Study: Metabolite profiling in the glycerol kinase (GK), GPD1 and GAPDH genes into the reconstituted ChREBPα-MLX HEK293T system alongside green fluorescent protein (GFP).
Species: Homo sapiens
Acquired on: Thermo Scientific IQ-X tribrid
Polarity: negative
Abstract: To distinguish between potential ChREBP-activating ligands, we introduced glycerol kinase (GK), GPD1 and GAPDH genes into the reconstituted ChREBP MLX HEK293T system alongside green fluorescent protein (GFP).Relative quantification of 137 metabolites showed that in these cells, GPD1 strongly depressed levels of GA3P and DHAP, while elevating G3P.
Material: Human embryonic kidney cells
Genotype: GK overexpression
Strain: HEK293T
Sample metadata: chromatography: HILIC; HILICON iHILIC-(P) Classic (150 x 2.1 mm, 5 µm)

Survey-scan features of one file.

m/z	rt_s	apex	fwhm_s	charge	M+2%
127.076	108	7.2e5	7	1	-
271.119	108	3.3e5	9	1	-
169.087	108	3.0e5	12	1	-
227.129	108	2.8e5	7	1	-
211.028	108	2.4e5	6	-	-
353.049	110	8.5e6	6	1	4
139.076	110	3.8e5	7	1	-
199.061	110	3.7e5	7	1	-
171.066	110	2.5e5	12	1	-
97.066	111	1.5e6	10	1	-
159.066	111	1.1e6	4	1	-
101.024	111	7.2e5	9	1	-
371.059	111	2.5e5	6	1	-
173.045	113	1.3e6	7	1	-
126.002	113	3.1e5	9	-	-
220.065	114	2.2e6	9	1	4
478.294	114	4.9e5	7	1	-
125.061	114	3.8e5	13	1	-
192.066	114	3.7e5	7	1	-
169.051	114	3.3e5	7	1	-
436.283	114	2.9e5	7	1	-
117.056	116	1.3e7	7	1	1
213.077	116	5.9e5	7	1	-
241.119	116	4.8e5	6	1	-
71.050	116	3.3e5	4	-	-
201.113	116	2.9e5	10	-	-
190.054	117	2.2e7	6	1	5
188.093	117	9.2e6	6	1	-
101.061	117	1.5e6	7	1	-
194.013	117	1.4e6	7	1	3
142.051	117	1.3e6	6	1	-
148.044	117	1.3e6	6	1	4
143.071	117	1.3e6	6	1	-
248.973	117	6.0e5	23	-	-
203.092	117	5.9e5	7	1	-
452.278	117	5.4e5	6	1	-
243.104	117	3.4e5	4	-	-
231.087	117	3.3e5	6	1	-
76.970	117	2.9e5	7	-	-
273.134	117	2.7e5	7	1	-
128.017	117	2.4e5	6	-	-
176.039	117	2.2e5	6	-	-
187.061	117	2.2e5	7	1	-
121.029	119	7.7e6	6	1	-
209.045	119	5.4e5	7	1	-
159.103	119	4.3e5	9	1	-
174.023	120	1.3e6	12	1	-
178.051	120	1.0e6	6	1	-
130.033	120	4.8e5	11	-	-
112.040	120	4.1e5	12	-	-
582.341	123	6.1e5	8	1	-
172.061	123	3.2e5	8	1	-
435.251	123	3.1e5	6	1	-
175.061	123	2.2e5	12	1	-
409.236	125	4.3e5	8	1	-
129.056	126	2.0e6	12	1	-
145.051	126	1.5e6	8	1	-
556.325	126	9.6e5	8	1	6
87.009	126	8.5e5	6	1	-
176.039	126	5.7e5	8	1	4
146.028	126	5.7e5	6	-	-
127.040	126	4.9e5	8	1	3
217.108	126	4.7e5	8	1	-
188.056	126	3.6e5	12	1	-
128.035	126	2.9e5	23	1	-
143.035	128	2.5e5	8	-	-
554.309	128	2.3e5	8	1	-
87.045	129	9.2e5	8	1	-
275.104	129	3.3e5	6	1	-
178.027	131	6.1e5	5	-	-
357.061	131	4.7e5	5	-	-
192.033	133	6.3e6	5	1	4
162.023	133	3.7e6	5	1	4
103.040	133	3.1e6	6	1	-
114.056	133	2.0e6	6	1	-
191.082	133	1.3e6	5	1	-
144.012	133	7.5e5	6	1	-
158.046	133	5.9e5	6	1	-
84.045	133	3.7e5	5	-	-
103.040	134	8.9e5	5	1	-
143.071	134	2.7e5	6	-	-
252.087	136	3.5e5	8	1	-
248.973	140	5.3e5	11	1	-
166.054	140	2.6e5	64	1	-
94.980	143	1.0e6	45	-	-
110.976	143	4.1e5	13	-	-
134.047	148	4.6e5	22	1	-
103.040	150	1.0e6	17	-	-
100.023	150	2.3e5	16	1	-
121.041	151	4.4e5	11	1	-
191.082	151	2.6e5	17	1	-
145.050	153	3.5e5	8	1	-
115.040	154	1.0e6	17	1	-
85.029	159	9.9e5	5	1	-
129.019	162	5.1e6	8	1	1
85.029	162	1.5e6	6	1	-
160.061	162	5.4e5	16	-	-
129.020	165	1.9e6	5	1	-
166.018	167	1.0e6	15	1	4
160.061	167	6.9e5	11	1	1
252.088	167	2.9e5	26	1	1
130.051	168	1.2e6	15	1	-
88.040	168	1.0e6	14	1	-
115.004	168	3.6e5	8	1	-
218.103	170	6.5e6	15	1	1
168.066	170	1.7e6	9	1	-
89.024	171	1.5e6	5	-	-
190.018	171	3.6e5	18	1	5
281.099	173	4.0e5	11	1	2
173.045	175	2.5e5	12	1	-
126.905	176	1.2e6	9	-	-
190.072	176	1.1e6	12	1	1
146.046	176	2.2e5	11	1	-
90.028	179	3.2e5	8	-	-
89.024	187	2.2e7	18	-	-
90.028	196	1.2e6	15	-	-
90.028	207	2.8e6	26	-	-
89.021	207	3.1e5	9	-	-
187.042	221	7.1e6	53	1	1
186.045	222	1.7e6	54	-	-
181.050	223	2.8e5	47	1	-
89.022	226	3.8e5	22	-	-
89.024	232	6.7e7	38	1	1
90.028	232	2.7e6	16	1	-
87.009	232	3.3e5	32	-	-
221.012	234	8.0e5	29	1	4
293.033	234	2.9e5	19	1	-
103.040	235	2.2e6	4	-	-
160.061	235	1.2e6	6	1	-
73.029	235	3.3e5	4	-	-
119.035	237	4.9e5	7	-	-
199.037	237	3.8e5	4	-	-
146.046	238	7.4e6	6	1	1
102.056	238	4.1e5	6	1	-
217.083	238	2.4e5	7	1	-
94.980	239	4.0e5	7	-	-
326.124	241	3.0e5	9	1	2
112.052	241	2.8e5	11	1	16
124.991	246	1.4e6	8	1	4
237.091	250	7.9e6	13	1	4
475.190	250	5.1e5	10	1	7
128.029	252	2.7e5	7	-	-
126.020	253	3.1e5	9	1	21
128.035	256	8.5e7	9	1	1
89.024	256	2.3e7	15	1	-
129.039	256	5.1e6	9	1	1
94.981	256	1.0e6	33	-	-
257.078	256	3.9e5	7	1	3
176.056	256	3.3e5	6	1	-
144.030	256	3.2e5	9	1	-
76.970	256	3.1e5	6	-	-
112.986	256	2.7e5	12	-	-
226.083	256	2.6e5	7	1	-
295.033	256	2.3e5	9	1	9
89.024	259	7.7e6	6	1	-
89.024	262	1.3e7	15	-	-
455.181	262	7.2e5	10	1	3
217.083	263	3.5e6	9	1	1
146.046	266	1.4e7	10	1	1
116.035	266	9.3e5	10	1	-
74.025	266	9.2e5	12	1	-
98.025	266	3.5e5	12	1	-
104.035	266	3.0e5	10	1	-
80.917	269	3.5e5	4	-	-
164.071	271	1.3e7	9	1	-
147.045	271	7.6e5	7	-	-
78.919	271	6.2e5	7	-	-
80.917	272	9.1e5	7	-	-
78.919	272	8.7e5	10	-	-
192.033	272	4.8e5	9	1	4
90.028	272	3.4e5	7	-	-
187.072	274	4.5e5	7	1	9
89.024	283	7.1e6	9	-	-
203.067	283	3.3e5	9	1	-
129.039	284	4.2e5	8	-	-
74.025	299	3.8e5	20	-	-
130.087	301	1.4e7	11	1	-
131.091	301	9.6e5	9	1	-
121.051	301	3.8e5	9	1	-
151.026	302	2.0e6	11	1	-
116.072	305	2.8e5	9	1	-
116.035	309	4.0e5	6	-	-
192.033	315	1.4e6	17	1	4
139.051	315	2.7e5	9	1	-
130.087	316	1.1e7	11	1	-
96.970	318	4.8e5	6	-	-
130.087	322	4.7e6	6	-	-
96.970	322	8.4e5	8	-	-
148.044	324	1.5e6	12	1	4
187.072	325	3.6e6	11	1	-
185.057	327	6.8e5	11	1	4
256.059	328	7.9e5	20	1	32
310.096	333	2.5e5	9	1	5
239.044	334	2.5e5	11	1	31
89.024	336	1.1e7	7	1	1
203.067	336	5.5e6	11	1	1
96.970	336	2.7e6	7	1	32
173.057	336	2.0e6	9	1	1
243.062	336	1.8e6	9	1	1
203.082	336	1.2e6	9	1	-
92.928	336	4.7e5	7	-	-
90.028	336	4.2e5	9	-	-
94.925	336	3.1e5	14	-	-
135.030	336	2.2e5	17	1	-
418.183	336	2.2e5	14	1	-
157.025	337	4.8e5	20	1	-
113.036	337	2.9e5	15	1	-
89.025	339	6.9e6	6	1	1
96.970	339	1.7e6	6	1	52
186.113	339	4.9e5	14	1	-
230.103	339	3.5e5	14	1	-
278.124	340	2.3e5	9	1	-
155.046	345	6.7e5	11	1	-
256.094	347	6.5e5	9	1	1
255.035	348	7.2e5	15	1	-
146.082	351	2.9e5	9	1	-
187.038	354	3.5e6	11	1	35
192.033	356	3.1e6	12	1	4
233.078	356	1.3e6	8	1	1
274.104	356	2.6e5	6	1	-
333.012	356	2.3e5	15	1	5
152.996	357	1.6e6	9	1	1
173.057	359	1.4e6	9	1	1
208.934	359	1.2e6	49	-	-
210.931	359	4.8e5	49	-	-
116.072	360	3.4e6	12	1	-
392.167	360	5.6e5	11	1	3
175.072	360	2.6e5	9	1	-
180.033	362	7.5e5	9	1	3
236.060	365	9.3e5	7	1	4
98.967	366	1.7e6	6	-	-
105.019	366	6.1e5	7	1	-
242.078	366	2.9e5	9	1	-
114.056	368	2.3e7	6	1	-
160.842	368	9.3e5	15	-	-
162.839	368	9.2e5	15	-	-
101.024	368	3.7e5	6	-	-
187.097	368	3.2e5	6	-	-
164.836	368	3.0e5	12	-	-
115.059	369	1.4e6	9	1	2
360.087	369	9.1e5	9	1	-
142.051	369	4.7e5	12	1	-
132.868	369	3.5e5	17	-	-
293.010	369	2.6e5	7	-	-
114.056	371	2.5e7	7	1	-
232.065	371	6.9e5	12	1	4
134.895	371	3.9e5	12	-	-
134.865	371	2.6e5	14	-	-
125.001	371	2.5e5	9	-	-
245.114	371	2.3e5	9	1	-
215.032	372	5.1e7	10	1	35
89.024	372	2.1e7	14	1	1
179.056	372	9.0e6	9	1	1
96.970	372	6.3e6	16	1	39
367.105	372	2.7e6	6	1	2
149.045	372	2.2e6	7	1	-
112.986	372	1.0e6	16	1	-
161.045	372	1.0e6	9	1	-
366.109	372	7.3e5	6	-	-
90.028	372	7.2e5	12	-	-
143.035	372	7.0e5	11	1	-
119.035	372	5.0e5	11	1	8
71.014	372	4.1e5	11	1	-
131.035	372	3.7e5	11	1	-
103.999	372	2.4e5	9	-	-
157.037	373	2.2e6	9	1	1
154.087	373	2.2e6	13	1	-
275.070	373	9.8e5	6	1	9
245.043	373	6.7e5	9	-	-
113.024	373	6.6e5	11	1	-
101.024	373	5.5e5	7	1	4
102.020	373	4.8e5	10	1	-
87.009	373	3.9e5	16	-	-
108.902	373	3.1e5	16	-	-
110.097	373	3.1e5	10	1	-
197.093	373	2.6e5	9	1	-
110.899	373	2.2e5	16	-	-
283.030	375	2.7e5	10	-	-
208.934	376	5.0e5	10	-	-
222.044	376	4.6e5	7	1	4
323.079	376	3.0e5	9	1	-
135.030	379	2.2e7	7	1	1
75.009	379	1.4e6	6	-	-
136.033	379	9.3e5	7	-	-
117.019	379	6.8e5	9	1	-
172.098	379	3.6e5	9	1	-
216.087	379	2.4e5	9	-	-
287.052	382	2.9e5	8	1	-
111.020	382	2.5e5	8	1	-
98.967	384	4.8e5	6	-	-
348.087	387	3.2e5	6	-	-
245.043	388	3.0e7	4	1	2
128.035	388	7.9e6	7	1	-
167.021	388	7.8e6	6	1	-
96.970	388	5.7e6	6	1	40
165.040	388	5.3e6	4	1	1
211.001	388	3.9e6	6	-	-
316.097	388	3.7e6	6	1	-
149.045	388	3.1e6	6	-	-
168.078	388	9.9e5	4	-	-
140.072	388	7.8e5	4	-	-
102.020	388	6.5e5	7	1	-
190.072	388	5.8e5	6	1	-
252.055	388	5.0e5	4	-	-
173.082	388	3.4e5	6	-	-
216.043	388	3.4e5	6	-	-
144.030	388	3.3e5	6	-	-
161.057	388	3.1e5	6	-	-
75.009	388	2.9e5	4	-	-
293.081	388	2.9e5	4	-	-
263.071	388	2.8e5	6	1	-
408.162	388	2.8e5	6	1	-
152.996	388	2.4e5	6	-	-
89.024	390	1.5e7	10	1	1
217.048	390	6.3e6	7	1	34
180.066	390	6.0e6	7	-	-
96.970	390	5.0e6	6	1	46
378.097	390	5.0e6	6	1	3
305.045	390	1.1e6	6	1	4
299.038	390	1.0e6	6	-	-
146.082	390	5.7e5	7	1	-
179.056	390	4.6e5	6	1	-
196.074	390	4.4e5	6	1	34
139.984	390	2.5e5	7	-	-
371.136	393	1.5e6	6	1	-
370.140	393	3.4e5	6	-	-
114.056	394	3.7e6	13	1	-
94.981	394	1.4e6	6	-	-
101.024	394	7.8e5	7	1	-
116.072	394	4.4e5	24	1	-
76.970	394	3.5e5	13	-	-
89.027	394	3.5e5	16	1	2
195.051	396	1.8e7	6	1	1
181.071	396	8.7e6	10	1	1
177.040	396	3.1e5	6	1	-
399.095	396	3.0e5	6	1	-
89.024	397	7.3e6	6	1	-
385.116	397	2.0e6	7	1	3
176.056	397	9.5e5	6	1	-
384.119	397	5.0e5	7	-	-
158.046	397	3.2e5	6	1	-
130.051	397	2.2e5	9	1	-
308.098	399	2.9e6	7	1	2
165.019	399	1.9e6	7	1	-
280.104	399	1.0e6	7	1	2
96.970	399	7.9e5	7	-	-
121.029	399	6.0e5	7	1	-
160.061	399	5.1e5	7	1	-
87.009	399	3.0e5	16	1	-
211.001	399	2.2e5	7	-	-
94.980	400	9.8e5	6	-	-
347.103	400	4.0e5	9	1	3
205.071	400	3.0e5	14	1	-
355.105	400	2.6e5	6	1	-
114.056	402	1.9e6	6	-	-
235.021	402	4.2e5	6	1	8
102.056	402	2.9e5	8	1	-
94.980	405	8.2e5	29	-	-
234.044	405	2.9e5	8	1	4
200.056	405	2.3e5	8	1	-
293.081	408	3.2e5	8	1	4
195.051	409	3.6e6	8	1	1
282.065	409	3.7e5	9	1	4
215.033	411	1.6e6	8	1	33
383.100	411	5.7e5	8	1	-
89.024	415	4.8e6	6	-	-
249.022	415	2.8e6	7	1	8
874.094	415	2.9e5	7	1	33
124.007	417	2.6e7	9	1	5
499.051	417	1.3e6	7	1	18
79.957	417	8.4e5	7	-	-
125.011	417	6.1e5	9	-	-
624.065	417	5.7e5	7	1	22
749.080	417	5.1e5	7	1	31
74.025	420	1.2e6	6	1	-
118.051	421	1.4e7	9	1	1
119.054	421	6.6e5	9	1	-
298.114	421	6.6e5	9	1	-
322.095	421	2.5e5	7	1	-
195.051	423	4.7e6	7	1	2
74.025	423	1.2e6	10	1	-
383.100	423	7.5e5	7	1	2
173.045	423	4.2e5	9	1	-
231.098	424	8.1e5	7	1	1
245.043	426	2.9e5	6	1	32
200.056	427	2.2e5	9	1	-
215.033	429	2.9e6	15	1	34
270.065	430	1.0e6	8	1	4
367.105	430	6.9e5	12	1	3
150.023	430	3.7e5	8	1	4
307.114	432	1.5e6	8	1	8
187.072	432	4.1e5	8	1	-
113.024	432	3.7e5	15	1	-
179.056	432	2.7e5	18	1	-
253.050	433	6.0e5	8	1	5
236.077	435	8.1e5	10	1	-
168.043	435	7.1e5	10	1	-
191.056	435	5.2e5	10	1	-
130.051	436	1.1e6	10	1	-
286.060	438	1.1e7	7	1	4
